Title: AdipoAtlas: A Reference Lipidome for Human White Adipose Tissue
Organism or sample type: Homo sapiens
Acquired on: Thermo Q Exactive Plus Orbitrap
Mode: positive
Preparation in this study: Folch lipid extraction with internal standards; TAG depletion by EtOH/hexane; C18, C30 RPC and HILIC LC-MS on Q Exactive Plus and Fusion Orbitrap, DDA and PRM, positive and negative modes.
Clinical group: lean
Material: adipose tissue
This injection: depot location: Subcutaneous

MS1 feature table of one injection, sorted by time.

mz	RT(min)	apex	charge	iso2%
214.094	0.02	1.1e6	-	-
225.043	0.03	3.7e6	1	-
100.076	0.03	2.3e6	-	-
109.102	0.03	1.1e6	-	-
113.060	0.03	1.1e6	-	-
111.044	0.03	7.5e5	-	-
214.095	0.04	1.6e6	-	-
109.029	0.04	1.0e6	-	-
115.039	0.04	9.5e5	-	-
115.076	0.04	7.6e5	-	-
113.024	0.04	6.6e5	-	-
121.065	0.04	6.5e5	-	-
101.060	0.04	6.2e5	-	-
115.112	0.04	5.0e5	-	-
214.070	0.05	1.4e6	-	-
123.079	0.06	2.8e6	-	-
170.027	0.06	1.5e6	1	-
115.076	0.06	8.2e5	-	-
111.081	0.06	7.1e5	-	-
124.087	0.07	3.5e6	-	-
159.030	0.07	3.1e6	-	-
100.076	0.07	2.4e6	-	-
160.023	0.07	2.1e6	-	-
215.087	0.07	9.9e5	-	-
215.095	0.07	7.2e5	-	-
127.087	0.07	5.1e5	-	-
225.043	0.14	4.0e6	-	-
100.076	0.14	2.1e6	-	-
170.027	0.14	1.5e6	-	-
119.086	0.14	9.4e5	-	-
214.095	0.18	1.4e6	-	-
114.074	0.18	5.4e5	-	-
224.063	0.19	3.1e6	-	-
100.076	0.23	2.3e6	-	-
123.079	0.24	5.2e6	1	-
124.087	0.24	3.6e6	-	-
170.027	0.24	1.8e6	1	-
127.112	0.24	7.2e5	-	-
115.076	0.24	7.1e5	-	-
208.043	0.25	6.3e5	1	-
139.075	0.25	5.7e5	1	-
101.097	0.26	1.3e6	-	-
113.060	0.26	9.6e5	-	-
214.081	0.26	5.8e5	-	-
100.076	0.27	2.4e6	-	-
215.089	0.27	1.8e6	-	-
109.029	0.27	1.0e6	-	-
159.076	0.27	6.3e5	-	-
139.112	0.27	6.1e5	-	-
127.087	0.27	5.3e5	-	-
225.043	0.29	3.7e6	-	-
214.095	0.31	1.5e6	-	-
128.020	0.31	5.1e5	-	-
124.087	0.31	3.0e6	-	-
214.084	0.32	1.7e6	-	-
109.029	0.32	9.7e5	-	-
208.043	0.32	6.4e5	-	-
111.081	0.32	6.4e5	-	-
124.087	0.36	2.3e6	-	-
123.079	0.39	5.2e6	1	-
124.087	0.39	3.4e6	-	-
100.076	0.39	2.5e6	-	-
143.107	0.39	1.0e6	-	-
160.023	0.40	1.8e6	-	-
208.043	0.40	6.6e5	1	-
115.076	0.40	5.6e5	1	-
225.060	0.41	2.6e6	-	-
121.065	0.41	6.8e5	-	-
142.996	0.41	6.5e5	-	-
225.043	0.42	4.0e6	-	-
224.063	0.42	3.8e6	-	-
297.082	0.42	2.8e6	-	-
100.076	0.42	2.4e6	-	-
214.084	0.42	1.7e6	-	-
170.027	0.42	1.4e6	-	-
119.086	0.42	1.2e6	-	-
129.091	0.42	1.0e6	-	-
226.042	0.42	7.2e5	-	-
207.032	0.42	5.5e5	-	-
126.023	0.44	1.6e6	-	-
109.102	0.45	8.1e5	-	-
115.076	0.46	5.3e5	-	-
170.027	0.47	1.2e6	-	-
214.084	0.49	2.7e6	-	-
214.085	0.49	2.3e6	-	-
214.095	0.49	1.5e6	-	-
124.087	0.50	5.7e6	-	-
171.149	0.50	5.1e6	-	-
126.091	0.50	4.2e6	-	-
158.154	0.50	3.9e6	-	-
170.118	0.50	3.7e6	-	-
212.176	0.50	3.7e6	-	-
193.145	0.50	3.6e6	-	-
132.102	0.50	3.4e6	-	-
144.102	0.50	3.3e6	-	-
227.175	0.50	3.2e6	-	-
163.098	0.50	3.2e6	-	-
140.082	0.50	2.9e6	-	-
151.098	0.50	2.9e6	-	-
138.091	0.50	2.8e6	-	-
118.086	0.50	2.6e6	-	-
195.124	0.50	2.5e6	-	-
152.107	0.50	2.5e6	-	-
233.176	0.50	2.3e6	-	-
130.086	0.50	2.2e6	-	-
232.156	0.50	2.1e6	-	-
260.151	0.50	2.1e6	-	-
274.166	0.50	2.0e6	-	-
156.102	0.50	1.9e6	-	-
204.124	0.50	1.7e6	-	-
218.140	0.50	1.7e6	-	-
168.102	0.50	1.7e6	-	-
244.156	0.50	1.6e6	-	-
100.113	0.50	1.6e6	-	-
206.140	0.50	1.6e6	-	-
246.171	0.50	1.5e6	-	-
230.140	0.50	1.5e6	-	-
234.135	0.50	1.4e6	-	-
212.165	0.50	1.4e6	-	-
122.097	0.50	1.3e6	-	-
105.954	0.50	1.3e6	-	-
174.149	0.50	1.2e6	-	-
136.076	0.50	1.2e6	-	-
258.171	0.50	1.1e6	-	-
228.196	0.50	1.0e6	-	-
125.096	0.50	1.0e6	-	-
141.091	0.50	9.8e5	-	-
101.108	0.50	5.9e6	-	-
140.118	0.50	4.5e6	-	-
112.087	0.50	4.1e6	-	-
103.956	0.50	3.5e6	-	-
126.103	0.50	3.4e6	-	-
145.097	0.50	3.3e6	-	-
128.143	0.50	3.2e6	-	-
277.202	0.50	2.9e6	-	-
159.113	0.50	2.8e6	-	-
262.166	0.50	2.5e6	-	-
101.071	0.50	2.4e6	-	-
182.165	0.50	2.2e6	-	-
131.082	0.50	2.2e6	-	-
115.123	0.50	2.2e6	-	-
110.072	0.50	2.0e6	-	-
160.133	0.50	1.9e6	-	-
184.170	0.50	1.9e6	-	-
199.181	0.50	1.8e6	-	-
141.959	0.50	1.7e6	-	-
121.966	0.50	1.6e6	-	-
131.118	0.50	1.6e6	-	-
214.180	0.50	1.6e6	-	-
124.112	0.50	1.5e6	-	-
260.187	0.50	1.0e6	-	-
170.092	0.50	9.3e5	-	-
186.124	0.50	9.0e5	-	-
182.985	0.50	8.5e5	-	-
117.103	0.50	8.3e5	-	-
214.095	0.52	8.3e5	-	-
210.058	0.55	1.3e6	-	-
118.065	0.60	2.1e6	-	-
214.084	0.60	6.4e5	-	-
214.084	0.66	5.9e5	-	-
167.013	0.70	1.1e6	1	-
125.986	0.71	1.5e6	-	-
100.076	0.72	5.7e6	-	-
149.023	0.73	5.2e5	-	-
288.922	0.80	5.8e5	-	-
158.027	0.81	5.8e6	-	-
220.935	0.82	5.4e5	-	-
121.966	0.83	6.7e5	-	-
214.085	0.83	5.8e5	-	-
146.980	0.84	4.4e6	-	-
103.956	0.84	1.2e6	-	-
214.084	0.84	7.1e5	-	-
149.023	0.84	5.4e5	-	-
101.080	0.86	5.3e5	-	-
507.794	0.93	8.6e5	-	-
468.959	0.95	4.9e6	3	-
527.661	0.95	3.8e6	3	-
439.608	0.95	2.0e6	-	-
525.809	0.95	1.3e6	-	-
386.740	0.95	7.3e5	-	-
498.310	0.95	5.3e6	3	-
454.284	0.95	3.4e6	3	-
542.336	0.95	3.0e6	3	-
236.072	0.95	2.6e6	-	-
437.254	0.95	2.3e6	2	-
514.637	0.95	1.5e6	3	-
424.933	0.95	1.1e6	-	-
463.768	0.95	1.0e6	-	-
509.804	0.95	1.0e6	-	-
206.894	0.95	9.4e5	-	-
448.608	0.95	7.7e5	-	-
441.754	0.95	7.0e5	-	-
456.270	0.95	7.0e5	-	-
355.712	0.95	6.9e5	-	-
553.830	0.95	6.9e5	-	-
273.117	0.96	5.2e6	-	-
512.986	0.96	4.7e6	3	-
430.265	0.96	4.2e6	2	-
421.761	0.96	3.6e6	2	-
630.860	0.96	3.3e6	2	-
